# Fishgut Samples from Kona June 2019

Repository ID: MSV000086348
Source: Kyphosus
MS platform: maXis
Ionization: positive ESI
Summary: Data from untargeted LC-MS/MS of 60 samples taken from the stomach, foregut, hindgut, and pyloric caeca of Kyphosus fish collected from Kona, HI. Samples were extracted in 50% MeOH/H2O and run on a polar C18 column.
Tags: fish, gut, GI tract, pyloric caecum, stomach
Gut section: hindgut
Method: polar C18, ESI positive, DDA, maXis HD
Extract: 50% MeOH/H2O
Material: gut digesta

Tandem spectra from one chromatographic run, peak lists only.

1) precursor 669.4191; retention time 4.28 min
strong (>30%): 227.1021 358.1977
medium (5-30%): 86.0964 120.0795 136.0751 159.0936 171.1479 175.1068 187.1467 197.1279 199.1066 199.1445 211.1439 215.1405 228.1335 229.1540 243.1343 261.1504 340.1872 359.2003 376.1912 471.2746
weak (<5%): 129.1045 130.0636 169.1331 172.1551 199.1827 201.1252 213.1571 227.1758 228.1061 230.1158 233.1636 249.1257 249.1631 356.1632

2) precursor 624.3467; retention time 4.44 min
strong (>30%): 622.0290
medium (5-30%): 466.2337 467.2392 540.0056
weak (<5%): 393.9712 468.2463 475.9928 477.9882 558.0156 591.3193

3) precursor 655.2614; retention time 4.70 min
strong (>30%): 450.2010 465.2273 466.2330 467.2381 468.2462 530.1791 531.1826 655.2595
medium (5-30%): 86.0965 311.0793 329.1476 333.0631 343.1669 344.1711 345.1744 349.1621 438.2091 439.2127 451.2135 464.2169 469.2466 497.1966 498.2041 532.1828 589.3036 590.3049
weak (<5%): 120.0810 187.1428 197.1287 263.1398 301.1631 347.1468 349.1996 392.1975 394.2157 496.1916

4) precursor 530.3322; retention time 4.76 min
strong (>30%): 530.3326
medium (5-30%): 236.1483 512.3235 513.3237
weak (<5%): 84.0820 86.0963 100.1110 137.0596 144.1015 151.0768 161.0961 163.0750 175.1193 203.1821 231.1739 249.1883 250.1893 277.1781 278.1908 322.1888 514.3300

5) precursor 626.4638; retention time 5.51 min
strong (>30%): 130.0864 623.0330
medium (5-30%): 131.0893 541.0098 624.0372 626.4586
weak (<5%): 123.1161 159.1167 168.0997 279.1971 393.9900 416.9776 477.9947 559.0208 622.0231

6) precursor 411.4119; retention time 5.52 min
strong (>30%): 271.2273
medium (5-30%): 81.0714 126.0251 185.0983 240.2308 272.2312

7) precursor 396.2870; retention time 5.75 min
strong (>30%): 109.0041 126.0318
medium (5-30%): 164.0460 182.0564 378.2759
weak (<5%): 85.0311 95.0485 98.9821 108.0205 127.0359 136.9964 138.0325 165.0322 379.2780

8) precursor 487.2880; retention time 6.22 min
strong (>30%): 487.2876
medium (5-30%): 299.2571
weak (<5%): 88.0392 155.0100 173.0213 300.2637 485.1440

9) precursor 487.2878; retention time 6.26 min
strong (>30%): 487.2880
medium (5-30%): 299.2599
weak (<5%): 155.0090 164.9194 300.2589 301.2589

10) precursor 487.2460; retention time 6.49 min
strong (>30%): 142.9381 487.2462
weak (<5%): 219.2156

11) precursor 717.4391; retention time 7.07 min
strong (>30%): 717.4388
medium (5-30%): 555.3905 601.2627
weak (<5%): 556.3927 602.2670 603.2616

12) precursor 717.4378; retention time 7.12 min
strong (>30%): 601.2617 717.4412
medium (5-30%): 555.3853 602.2646
weak (<5%): 184.0775 556.3953 603.2619 715.3972

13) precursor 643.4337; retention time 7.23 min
strong (>30%): 643.4329
medium (5-30%): 625.4276 641.4202
weak (<5%): 90.0553 107.0841 601.2629 608.4125 626.4282 640.4047

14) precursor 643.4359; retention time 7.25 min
strong (>30%): 643.4332
medium (5-30%): 625.4215 641.4226
weak (<5%): 164.9248 209.1413 437.2106 529.2579 626.4248 640.4070

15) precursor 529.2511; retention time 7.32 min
strong (>30%): 198.9748 341.3065 437.2047 529.2520
medium (5-30%): 155.0111 173.0212 216.9878 342.3085 343.3102 438.2081
weak (<5%): 98.9839 124.9365 199.9766 268.2703 354.3005 355.3044

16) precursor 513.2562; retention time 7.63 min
strong (>30%): 198.9745 421.2095 513.2586
medium (5-30%): 155.0115 339.2900 422.2166 423.2208
weak (<5%): 124.9372 199.9797 216.9860 265.2504 340.2928

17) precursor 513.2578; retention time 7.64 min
strong (>30%): 198.9744 421.2093
medium (5-30%): 124.9388 339.2896 422.2146 513.2584
weak (<5%): 98.9841 155.0078 199.9777 216.9870 340.2914 423.2220 439.2198 510.3889

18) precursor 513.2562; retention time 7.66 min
strong (>30%): 198.9746 421.2093
medium (5-30%): 339.2903 422.2119 423.2179 513.2552
weak (<5%): 124.9357 199.9780 340.2947

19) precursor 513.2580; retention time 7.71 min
strong (>30%): 198.9746 339.2911 421.2100 513.2538
medium (5-30%): 104.1097 184.0693 216.9847 340.2949 369.3337 370.3440 422.2138 423.2266 437.2092 495.2413

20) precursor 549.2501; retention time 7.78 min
strong (>30%): 549.2501
medium (5-30%): 320.2249 347.1992 461.2291 476.2582 477.2614 528.4720 534.2239 546.4885 547.2347 547.4887
weak (<5%): 184.8919 323.1906 338.2338 490.2029 503.2509 505.2258 521.2446 529.4807

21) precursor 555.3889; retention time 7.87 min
strong (>30%): 555.3867
medium (5-30%): 553.2739
weak (<5%): 221.1172 313.2745

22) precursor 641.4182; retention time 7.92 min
strong (>30%): 641.4171
medium (5-30%): 639.4019
weak (<5%): 313.2742 549.3512

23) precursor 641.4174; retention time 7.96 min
strong (>30%): 641.4163
weak (<5%): 639.3990

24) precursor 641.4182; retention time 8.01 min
strong (>30%): 641.4182
weak (<5%): 313.2705 566.2639 623.4061 624.4095 639.2734 639.3923

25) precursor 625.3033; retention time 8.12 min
strong (>30%): 622.0287
medium (5-30%): 540.0047 623.0330 625.3012
weak (<5%): 155.0093 351.9611 393.9686 455.9873 477.9881 541.0081 552.2720 553.2801 558.0173 565.2818 566.2794

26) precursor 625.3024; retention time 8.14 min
strong (>30%): 622.0276
medium (5-30%): 540.0059 558.0162 623.0322 625.3011
weak (<5%): 349.2119 351.9580 370.2409 388.2484 393.9665 413.9771 415.9713 455.9888 475.9904 477.9919 552.2733 565.2799

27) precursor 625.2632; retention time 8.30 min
strong (>30%): 622.0294
medium (5-30%): 477.9879 540.0071 623.0331 625.2659
weak (<5%): 278.2111 331.9533 349.2112 351.9615 388.2479 393.9744 413.9756 415.9715 455.9849 475.2439 475.9944 535.2307 538.2567 539.2567 541.0110 558.0159 565.2469 566.2508 608.4319 622.2409 623.2494

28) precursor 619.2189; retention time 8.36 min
strong (>30%): 472.2278 473.2294 474.2403 532.2110 534.2253 540.0057 619.2173
medium (5-30%): 274.9319 289.9419 331.9561 349.2098 351.9593 353.9604 393.9695 413.9781 415.9730 455.9850 457.9878 471.2212 475.2499 475.9944 477.9892 488.2228 489.2215 490.2360 497.1947 498.2113 499.2108 500.2198 501.2201 516.2141 533.2123 535.2282 558.0203 559.1982 561.2150

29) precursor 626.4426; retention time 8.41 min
strong (>30%): 623.0334 624.0342 626.4374
medium (5-30%): 155.0096 278.2116 370.2403 388.2455 394.9781 414.9730 438.4306 477.0056 478.9962 528.4725 541.0068 542.0150 608.4293 623.2424

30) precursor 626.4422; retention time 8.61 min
strong (>30%): 623.0299 624.0338
medium (5-30%): 115.0862 278.2097 292.2218 365.3174 366.3113 367.2994 370.2411 383.3310 388.2490 389.2552 478.9951 528.4774 541.0060 608.4348 622.0291 623.2471 626.4398

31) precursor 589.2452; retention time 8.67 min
strong (>30%): 533.2564 589.2455
medium (5-30%): 460.2280 461.2328 505.2244 534.2643 564.2357 587.2268
weak (<5%): 431.1849 446.2189 447.2193 459.2189 473.2363 483.2234 485.2351 491.2404 492.2467 529.2199 530.2297 565.2819 575.2794

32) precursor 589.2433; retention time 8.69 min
strong (>30%): 533.2565 587.2286 589.2442
medium (5-30%): 184.8871 447.2261 460.2245 461.2348 483.2215 484.2242 485.2341 486.2375 487.2535 492.2492 505.2205 513.2333 515.2375 527.2036 529.2328 530.2303 534.2541 543.2363 545.2489 565.2900
weak (<5%): 455.2183 459.2190 462.2404 476.2473 487.2060 511.2024 512.2241 528.2169 531.2378 564.2336

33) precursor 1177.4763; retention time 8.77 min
strong (>30%): 587.2291 589.2442 590.2475
medium (5-30%): 588.2322 591.2513

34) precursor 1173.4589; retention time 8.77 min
strong (>30%): 587.2292 588.2317 589.2444 590.2468
medium (5-30%): 591.2496

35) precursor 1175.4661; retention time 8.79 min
strong (>30%): 587.2298 588.2330 589.2443
medium (5-30%): 590.2484 591.2516

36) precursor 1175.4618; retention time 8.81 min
strong (>30%): 587.2295 588.2330 589.2452 590.2483
medium (5-30%): 591.2542

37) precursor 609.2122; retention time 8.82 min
strong (>30%): 609.2078
medium (5-30%): 142.9386 164.9193 264.2670 350.2480 533.1962 534.2040 535.2037 536.2133 537.2218 539.2412 606.2426 606.4148 607.4252
weak (<5%): 123.1155 239.2005 349.2635 507.2172 565.2183

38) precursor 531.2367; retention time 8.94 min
strong (>30%): 435.2554 447.2183 507.2749 531.2374
medium (5-30%): 433.2062 434.2463 436.2575 448.2213 448.2614 455.2175 460.2668 461.2428 462.2401 463.2873 489.2686 506.2313 507.2263 508.2817 517.2600 520.2526
weak (<5%): 405.2106 419.1891 419.2331 420.2307 434.2005 445.2448 464.2920 472.2212 473.2339 476.2508 477.2669 492.2543 505.2656 519.2408 529.2200

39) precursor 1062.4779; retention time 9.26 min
strong (>30%): 529.2230 531.2400 532.2435
medium (5-30%): 530.2286 533.2538 534.2562
weak (<5%): 535.2670

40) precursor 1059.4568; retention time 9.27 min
strong (>30%): 529.2241 531.2391 532.2426
medium (5-30%): 530.2265 533.2540 534.2584
weak (<5%): 535.2668
